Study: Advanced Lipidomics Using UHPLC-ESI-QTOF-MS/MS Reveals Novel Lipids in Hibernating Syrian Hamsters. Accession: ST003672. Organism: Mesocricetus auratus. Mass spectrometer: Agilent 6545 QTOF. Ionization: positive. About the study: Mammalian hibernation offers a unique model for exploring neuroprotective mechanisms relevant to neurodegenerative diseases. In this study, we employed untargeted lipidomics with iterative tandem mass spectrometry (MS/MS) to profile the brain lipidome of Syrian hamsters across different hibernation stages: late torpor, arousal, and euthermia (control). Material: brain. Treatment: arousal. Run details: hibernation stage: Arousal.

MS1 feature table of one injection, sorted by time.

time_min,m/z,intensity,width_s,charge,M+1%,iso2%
11.91,377.330,1.6e3,423,-,-,-
11.91,172.115,1.4e3,48,-,-,-
11.91,400.346,1.0e3,52,-,-,-
11.92,1171.320,3.6e3,4,1,101,107
11.92,749.531,3.3e3,4,-,-,-
11.92,523.511,2.6e3,16,1,40,-
11.92,629.550,2.5e3,12,-,-,-
11.92,641.508,2.1e3,13,1,57,-
11.92,693.544,1.9e3,9,-,-,-
11.92,1130.294,1.6e3,4,1,87,91
11.92,759.524,1.2e3,13,-,-,-
11.92,595.538,1.0e3,12,-,-,-
11.92,196.181,1.0e3,24,-,-,-
11.94,468.389,4.2e3,453,1,39,-
11.94,826.569,3.8e3,4,-,-,-
11.94,648.626,3.5e3,4,-,-,-
11.94,600.470,3.5e3,415,1,34,-
11.94,642.583,3.3e3,8,-,-,-
11.94,651.532,2.3e3,6,-,-,-
11.94,689.590,2.0e3,7,-,-,-
11.94,497.425,1.9e3,94,-,-,-
11.94,571.461,1.5e3,413,-,-,-
11.94,444.308,1.2e3,11,-,-,-
11.94,713.612,9.3e2,10,-,-,-
11.96,917.667,4.1e3,4,-,-,-
11.96,767.652,2.6e3,18,-,-,-
11.96,625.606,2.6e3,4,-,-,-
11.96,644.494,1.8e3,417,-,-,-
11.96,566.559,1.3e3,5,-,-,-
11.96,410.324,1.2e3,10,-,-,-
11.96,637.587,1.1e3,26,-,-,-
11.96,544.454,1.0e3,14,-,-,-
11.97,882.615,2.7e3,4,-,-,-
11.97,812.614,2.4e3,5,-,-,-
11.97,579.582,2.2e3,8,1,58,-
11.97,847.647,1.9e3,4,-,-,-
11.97,540.529,1.8e3,16,-,-,-
11.97,513.419,1.6e3,419,-,-,-
11.97,729.605,1.4e3,13,-,-,-
11.97,698.655,1.3e3,15,-,-,-
11.97,699.594,1.2e3,22,-,-,-
11.97,547.400,1.2e3,11,-,-,-
11.97,655.601,1.1e3,11,-,-,-
11.97,727.618,1.1e3,8,-,-,-
11.97,866.731,9.4e2,16,-,-,-
11.99,769.632,3.8e3,14,-,-,-
11.99,744.592,3.8e3,5,1,51,-
11.99,922.653,3.7e3,4,-,-,-
11.99,909.636,3.0e3,4,-,-,-
11.99,878.648,2.9e3,4,-,-,-
11.99,727.584,2.9e3,8,-,-,-
11.99,839.706,2.0e3,13,-,-,-
11.99,628.550,2.0e3,10,-,-,-
11.99,182.165,1.4e3,153,-,-,-
11.99,672.527,1.3e3,110,-,-,-
11.99,754.643,1.3e3,13,-,-,-
11.99,539.514,1.3e3,41,-,-,-
11.99,715.588,1.3e3,27,-,-,-
11.99,753.666,1.2e3,29,-,-,-
11.99,867.737,1.2e3,5,-,-,-
11.99,396.308,1.1e3,11,-,-,-
12.01,429.289,3.3e3,30,-,-,-
12.01,789.668,2.6e3,6,-,-,-
12.01,787.553,2.5e3,30,1,73,-
12.01,921.638,2.4e3,5,-,-,-
12.01,585.445,2.2e3,25,-,-,-
12.01,894.620,2.2e3,6,-,-,-
12.01,792.592,2.0e3,6,-,-,-
12.01,635.613,2.0e3,8,-,-,-
12.01,741.635,1.8e3,18,-,-,-
12.01,782.667,1.8e3,18,-,-,-
12.01,740.638,1.8e3,13,-,-,-
12.01,768.656,1.4e3,25,-,-,-
12.01,853.720,1.3e3,6,-,-,-
12.01,242.284,1.3e3,132,-,-,-
12.01,752.658,1.1e3,30,-,-,-
12.01,726.616,9.1e2,8,-,-,-
12.02,1246.339,4.2e3,4,1,113,-
12.02,621.520,3.9e3,29,1,41,-
12.02,830.604,2.8e3,6,1,56,-
12.02,865.648,2.5e3,5,-,-,-
12.02,737.539,2.5e3,20,-,-,-
12.02,753.635,1.7e3,28,-,-,-
12.02,758.645,1.5e3,7,-,-,-
12.02,682.629,1.3e3,25,-,-,-
12.02,597.582,1.3e3,18,-,-,-
12.02,799.248,1.2e3,14,-,-,-
12.02,695.630,1.2e3,9,-,-,-
12.02,651.603,1.1e3,14,-,-,-
12.04,680.663,2.4e3,4,-,-,-
12.04,643.597,2.4e3,5,-,-,-
12.04,868.679,2.3e3,5,-,-,-
12.04,602.571,2.1e3,4,-,-,-
12.04,800.249,1.0e3,8,-,-,-
12.04,735.624,1.0e3,4,-,-,-
12.06,680.480,2.7e3,25,-,-,-
12.06,882.750,2.6e3,4,-,-,-
12.06,724.686,1.9e3,7,-,-,-
12.06,694.626,1.3e3,26,-,-,-
12.07,677.548,4.0e3,5,1,44,-
12.07,693.522,3.8e3,4,-,-,-
12.07,656.591,2.2e3,4,-,-,-
12.07,608.603,2.0e3,9,-,-,-
12.07,104.107,1.6e3,25,-,-,-
12.07,563.468,1.2e3,7,-,-,-
12.07,924.014,9.7e2,364,-,-,-
12.07,625.609,9.4e2,7,-,-,-
12.09,575.469,3.4e3,39,-,-,-
12.09,623.573,2.7e3,8,-,-,-
12.09,833.705,2.4e3,5,-,-,-
12.09,781.668,2.3e3,21,-,-,-
12.09,655.565,1.5e3,19,-,-,-
12.09,737.638,1.5e3,5,-,-,-
12.09,660.613,1.5e3,6,-,-,-
12.09,525.498,1.2e3,17,-,-,-
12.09,553.369,1.2e3,10,-,-,-
12.09,801.247,8.3e2,7,-,-,-
12.11,690.605,3.4e3,4,-,-,-
12.11,827.699,3.4e3,7,-,-,-
12.11,599.461,3.0e3,32,-,-,-
12.11,920.679,2.4e3,4,-,-,-
12.11,537.533,2.1e3,33,1,53,-
12.11,169.966,1.2e3,31,-,-,-
12.11,607.573,1.0e3,13,-,-,-
12.11,758.221,1.0e3,11,-,-,-
12.11,665.613,9.9e2,6,-,-,-
12.12,948.671,4.1e3,4,-,-,-
12.12,801.682,2.8e3,6,-,-,-
12.12,1319.357,2.7e3,4,-,-,-
12.12,937.740,2.3e3,4,-,-,-
12.12,884.573,1.9e3,4,-,-,-
12.12,867.737,1.8e3,4,-,-,-
12.12,769.665,1.5e3,20,-,-,-
12.12,770.645,1.5e3,9,-,-,-
12.12,444.308,1.0e3,9,-,-,-
12.12,185.168,9.8e2,132,-,-,-
12.12,415.273,9.8e2,32,-,-,-
12.14,674.607,2.5e3,5,-,-,-
12.14,648.592,2.0e3,7,-,-,-
12.14,756.629,1.5e3,12,-,-,-
12.14,679.562,1.4e3,5,-,-,-
12.14,727.623,9.5e2,4,-,-,-
12.14,167.964,9.4e2,58,-,-,-
12.14,148.097,8.2e2,76,-,-,-
12.16,856.680,4.1e3,5,1,61,-
12.16,800.655,3.4e3,7,-,-,-
12.16,826.677,2.9e3,7,-,-,-
12.16,832.615,2.9e3,6,-,-,-
12.16,579.536,2.3e3,4,-,-,-
12.16,831.668,1.8e3,4,-,-,-
12.16,627.531,1.7e3,6,-,-,-
12.16,763.553,1.7e3,10,-,-,-
12.16,298.346,1.6e3,59,-,-,-
12.16,854.595,1.6e3,10,-,-,-
12.16,615.570,1.2e3,18,-,-,-
12.16,723.663,6.9e2,20,-,-,-
12.17,613.476,3.0e3,64,-,-,-
12.17,605.550,2.5e3,4,-,-,-
12.17,767.435,1.3e3,4,-,-,-
12.17,750.406,1.3e3,8,-,-,-
12.17,980.849,1.1e3,12,-,-,-
12.17,681.612,1.0e3,7,-,-,-
12.17,632.578,8.5e2,7,-,-,-
12.19,794.685,3.3e3,4,-,-,-
12.19,795.683,2.8e3,15,-,-,-
12.19,814.699,2.5e3,4,-,-,-
12.19,551.542,2.4e3,16,1,43,-
12.19,599.573,1.8e3,5,-,-,-
12.19,165.965,1.4e3,74,-,-,-
12.19,667.603,1.3e3,9,-,-,-
12.19,616.586,1.1e3,8,-,-,-
12.19,876.265,1.0e3,9,-,-,-
12.19,833.241,8.6e2,8,-,-,-
12.21,622.613,3.5e3,4,-,-,-
12.21,603.532,2.4e3,5,-,-,-
12.21,644.595,2.4e3,4,-,-,-
12.21,1394.379,2.4e3,4,-,-,-
12.21,657.613,1.2e3,6,-,-,-
12.21,872.636,9.0e2,23,-,-,-
12.21,665.619,8.2e2,13,-,-,-
12.22,802.668,3.9e3,7,1,62,20
12.22,553.530,2.9e3,71,-,-,-
12.22,878.705,2.4e3,5,1,53,-
12.22,776.652,1.6e3,6,-,-,-
12.22,142.140,1.3e3,6,-,-,-
12.22,709.645,8.9e2,8,-,-,-
12.22,847.625,8.8e2,19,-,-,-
12.22,741.637,7.7e2,15,-,-,-
12.24,934.693,3.1e3,4,-,-,-
12.24,821.646,2.6e3,4,1,61,-
12.24,824.718,2.4e3,32,-,-,-
12.24,857.719,1.9e3,4,-,-,-
12.24,785.662,1.2e3,11,-,-,-
12.24,777.666,1.2e3,13,-,-,-
12.24,797.696,1.2e3,26,-,-,-
12.24,202.217,1.1e3,60,-,-,-
12.26,842.709,3.6e3,4,-,-,-
12.26,697.610,2.9e3,11,1,48,-
12.26,798.638,2.9e3,5,-,-,-
12.26,790.676,2.7e3,4,-,-,-
